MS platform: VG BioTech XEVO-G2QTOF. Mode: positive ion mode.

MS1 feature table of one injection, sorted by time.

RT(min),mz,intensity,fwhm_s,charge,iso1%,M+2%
11.21,605.415,1.2e2,7,-,-,-
11.22,565.162,2.2e2,7,-,-,-
11.23,135.077,4.1e2,7,-,-,-
11.23,235.181,3.5e2,11,-,-,-
11.23,615.405,3.0e2,5,-,-,-
11.23,385.270,2.1e2,5,-,-,-
11.23,429.295,2.0e2,7,-,-,-
11.23,608.279,1.9e2,8,-,-,-
11.23,781.515,1.8e2,4,-,-,-
11.23,540.446,1.4e2,5,-,-,-
11.23,507.210,1.2e2,7,-,-,-
11.26,279.230,1.6e2,6,-,-,-
11.26,231.101,1.5e2,7,-,-,-
11.27,187.124,2.4e2,17,-,-,-
11.27,236.966,2.1e2,11,-,-,-
11.27,737.493,1.9e2,9,-,-,-
11.27,103.955,1.5e2,25,-,-,-
11.27,473.322,1.4e2,5,-,-,-
11.27,172.155,1.3e2,11,-,-,-
11.28,142.098,3.9e2,9,-,-,-
11.28,293.208,1.6e2,6,-,-,-
11.28,149.027,1.5e2,11,-,-,-
11.28,282.220,1.5e2,7,-,-,-
11.28,561.371,1.4e2,9,-,-,-
11.28,251.192,1.3e2,16,-,-,-
11.30,527.230,2.5e2,9,-,-,-
11.30,151.095,1.6e2,8,-,-,-
11.30,275.121,1.4e2,5,-,-,-
11.31,124.087,3.4e2,13,-,-,-
11.31,235.176,3.1e2,6,-,-,-
11.31,234.963,1.9e2,5,-,-,-
11.31,565.139,1.7e2,8,-,-,-
11.31,622.287,1.5e2,9,-,-,-
11.31,256.267,1.3e2,3,-,-,-
11.32,242.290,2.1e2,7,-,-,-
11.32,479.278,2.0e2,7,-,-,-
11.32,381.238,1.5e2,7,-,-,-
11.33,599.419,4.3e2,8,-,-,-
11.33,299.199,2.7e2,9,-,-,-
11.33,415.186,1.9e2,5,-,-,-
